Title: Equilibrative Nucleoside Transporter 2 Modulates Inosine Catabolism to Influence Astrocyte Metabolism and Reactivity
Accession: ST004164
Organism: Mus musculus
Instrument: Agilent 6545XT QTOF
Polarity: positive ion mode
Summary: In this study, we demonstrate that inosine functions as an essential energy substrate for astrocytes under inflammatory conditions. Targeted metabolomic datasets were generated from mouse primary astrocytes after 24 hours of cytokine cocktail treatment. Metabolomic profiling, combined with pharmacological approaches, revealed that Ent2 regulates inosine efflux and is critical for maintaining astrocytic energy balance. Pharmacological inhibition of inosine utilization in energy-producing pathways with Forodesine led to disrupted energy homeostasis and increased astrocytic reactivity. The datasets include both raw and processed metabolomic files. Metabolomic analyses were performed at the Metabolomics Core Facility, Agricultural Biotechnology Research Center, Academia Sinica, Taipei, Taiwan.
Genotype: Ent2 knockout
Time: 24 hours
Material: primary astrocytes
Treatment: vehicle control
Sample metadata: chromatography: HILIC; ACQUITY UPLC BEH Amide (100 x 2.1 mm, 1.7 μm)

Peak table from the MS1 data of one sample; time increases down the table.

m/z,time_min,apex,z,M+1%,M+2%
139.094,14.08,3.7e2,-,-,-
153.138,14.08,4.1e2,-,-,-
162.898,14.12,3.6e2,-,-,-
109.064,14.12,2.7e2,-,-,-
153.091,14.22,2.5e2,-,-,-
125.025,14.23,2.4e2,-,-,-
143.117,14.24,2.9e2,-,-,-
393.285,14.28,4.1e2,-,-,-
485.428,14.28,3.2e2,-,-,-
290.883,14.31,4.6e2,-,-,-
104.993,14.31,2.7e2,-,-,-
109.101,14.33,2.8e2,-,-,-
234.917,14.33,3.2e2,-,-,-
146.926,14.33,3.0e2,-,-,-
105.954,14.34,3.6e2,-,-,-
81.913,14.34,3.3e2,-,-,-
399.346,14.35,2.8e2,-,-,-
143.018,14.35,2.6e2,-,-,-
78.956,14.41,2.6e2,-,-,-
82.914,14.42,3.6e2,-,-,-
234.917,14.44,2.5e2,-,-,-
99.972,14.45,4.0e2,-,-,-
263.145,14.45,3.9e2,-,-,-
169.085,14.45,3.2e2,-,-,-
121.101,14.46,3.8e2,-,-,-
125.071,14.47,3.4e2,-,-,-
282.838,14.47,2.8e2,-,-,-
162.899,14.48,4.1e2,-,-,-
78.956,14.49,3.2e2,-,-,-
104.106,14.50,1.2e3,-,-,-
109.064,14.56,2.8e2,-,-,-
84.996,14.56,2.5e2,-,-,-
97.065,14.58,7.0e2,-,-,-
234.917,14.58,3.1e2,-,-,-
485.429,14.58,2.9e2,-,-,-
149.023,14.61,3.8e2,-,-,-
152.070,14.62,3.2e2,-,-,-
372.829,14.63,2.8e2,-,-,-
143.117,14.66,3.0e2,-,-,-
139.094,14.67,3.5e2,-,-,-
241.001,14.67,2.8e2,-,-,-
169.085,14.68,4.1e2,-,-,-
82.065,14.68,4.0e2,-,-,-
124.086,14.68,3.9e2,-,-,-
113.060,14.69,4.1e2,-,-,-
288.288,14.69,3.1e2,-,-,-
139.075,14.70,3.8e2,-,-,-
222.112,14.70,3.5e2,-,-,-
234.917,14.71,3.9e2,-,-,-
81.913,14.72,3.4e2,-,-,-
77.038,14.72,3.2e2,-,-,-
84.996,14.73,3.2e2,-,-,-
123.054,14.73,3.0e2,-,-,-
115.076,14.74,3.3e2,-,-,-
169.085,14.75,3.6e2,-,-,-
109.101,14.75,2.9e2,-,-,-
149.023,14.76,4.1e2,-,-,-
99.978,14.76,3.6e2,-,-,-
112.095,14.77,3.5e2,-,-,-
263.145,14.78,3.8e2,-,-,-
81.913,14.79,2.7e2,-,-,-
82.914,14.79,2.5e2,-,-,-
99.972,14.80,4.5e2,-,-,-
78.956,14.80,2.9e2,-,-,-
241.002,14.81,2.7e2,-,-,-
96.080,14.83,2.6e2,-,-,-
427.376,14.86,3.3e2,-,-,-
84.996,14.86,3.1e2,-,-,-
105.954,14.87,4.2e2,-,-,-
152.070,14.88,3.7e2,-,-,-
99.978,14.88,4.7e2,-,-,-
82.065,14.88,3.6e2,-,-,-
121.101,14.89,4.4e2,-,-,-
139.094,14.90,2.7e2,-,-,-
183.101,14.93,2.7e2,-,-,-
110.071,14.94,5.0e2,-,-,-
99.973,14.94,3.7e2,-,-,-
82.914,14.96,3.0e2,-,-,-
55.054,14.96,3.0e2,-,-,-
125.071,14.98,4.2e2,-,-,-
372.829,14.98,3.1e2,-,-,-
393.285,14.99,4.1e2,-,-,-
399.346,14.99,3.1e2,-,-,-
126.021,15.00,4.4e2,-,-,-
123.054,15.00,2.7e2,-,-,-
101.060,15.02,4.5e2,-,-,-
97.065,15.03,8.1e2,-,-,-
115.076,15.07,3.8e2,-,-,-
84.996,15.07,2.6e2,-,-,-
146.925,15.07,3.3e2,-,-,-
93.070,15.09,3.3e2,-,-,-
124.086,15.10,4.0e2,-,-,-
169.085,15.12,3.9e2,-,-,-
195.138,15.12,2.8e2,-,-,-
74.096,15.12,3.2e2,-,-,-
99.972,15.15,3.2e2,-,-,-
112.095,15.16,3.6e2,-,-,-
139.075,15.16,3.2e2,-,-,-
124.076,15.17,3.6e2,-,-,-
393.285,15.17,3.0e2,-,-,-
125.071,15.18,4.1e2,-,-,-
234.917,15.18,3.2e2,-,-,-
427.376,15.20,3.6e2,-,-,-
81.913,15.22,3.2e2,-,-,-
399.346,15.22,2.9e2,-,-,-
152.070,15.22,3.6e2,-,-,-
372.829,15.22,3.4e2,-,-,-
101.060,15.23,4.2e2,-,-,-
139.095,15.23,3.2e2,-,-,-
78.956,15.23,2.9e2,-,-,-
139.075,15.25,3.6e2,-,-,-
282.838,15.25,2.3e2,-,-,-
162.899,15.26,4.6e2,-,-,-
124.076,15.28,3.8e2,-,-,-
74.096,15.31,4.4e2,-,-,-
104.071,15.31,3.2e2,-,-,-
82.065,15.32,4.0e2,-,-,-
99.973,15.33,4.0e2,-,-,-
91.054,15.33,3.5e2,-,-,-
81.913,15.34,2.4e2,-,-,-
153.138,15.35,3.9e2,-,-,-
115.076,15.39,3.6e2,-,-,-
99.972,15.41,4.3e2,-,-,-
137.097,15.41,3.1e2,-,-,-
234.917,15.41,2.9e2,-,-,-
225.131,15.41,2.6e2,-,-,-
104.071,15.42,3.0e2,-,-,-
84.996,15.42,2.7e2,-,-,-
109.101,15.42,3.1e2,-,-,-
102.968,15.43,3.4e2,-,-,-
99.978,15.43,3.2e2,-,-,-
139.075,15.44,2.7e2,-,-,-
83.998,15.44,2.7e2,-,-,-
152.070,15.45,3.7e2,-,-,-
146.925,15.45,3.1e2,-,-,-
241.002,15.46,3.5e2,-,-,-
112.095,15.46,3.4e2,-,-,-
162.898,15.47,3.7e2,-,-,-
393.284,15.47,2.8e2,-,-,-
288.288,15.47,2.6e2,-,-,-
109.064,15.49,2.9e2,-,-,-
78.956,15.51,3.1e2,-,-,-
55.054,15.52,2.7e2,-,-,-
93.070,15.53,4.4e2,-,-,-
399.346,15.53,2.9e2,-,-,-
391.284,15.54,3.1e2,-,-,-
84.996,15.57,3.4e2,-,-,-
421.328,15.57,2.5e2,-,-,-
104.071,15.60,3.5e2,-,-,-
91.054,15.60,3.4e2,-,-,-
139.075,15.61,2.7e2,-,-,-
234.917,15.61,2.6e2,-,-,-
93.070,15.62,3.2e2,-,-,-
169.086,15.62,3.6e2,-,-,-
153.091,15.63,3.2e2,-,-,-
82.065,15.63,3.1e2,-,-,-
127.074,15.65,2.5e2,-,-,-
110.071,15.66,4.8e2,-,-,-
83.998,15.66,3.2e2,-,-,-
99.978,15.67,3.5e2,-,-,-
146.925,15.67,2.6e2,-,-,-
115.076,15.67,3.2e2,-,-,-
109.101,15.68,2.7e2,-,-,-
421.328,15.71,2.8e2,-,-,-
99.971,15.72,2.9e2,-,-,-
372.829,15.73,3.4e2,-,-,-
152.070,15.73,3.3e2,-,-,-
288.288,15.73,3.0e2,-,-,-
122.096,15.73,2.9e2,-,-,-
139.075,15.74,3.8e2,-,-,-
104.071,15.78,2.8e2,-,-,-
146.926,15.80,3.4e2,-,-,-
123.054,15.80,2.6e2,-,-,-
112.076,15.81,2.6e2,-,-,-
139.094,15.82,4.4e2,-,-,-
124.076,15.82,3.5e2,-,-,-
82.065,15.82,3.1e2,-,-,-
421.327,15.82,2.7e2,-,-,-
393.285,15.82,2.6e2,-,-,-
109.064,15.84,2.8e2,-,-,-
78.956,15.86,3.1e2,-,-,-
139.075,15.89,3.5e2,-,-,-
81.913,15.96,3.3e2,-,-,-
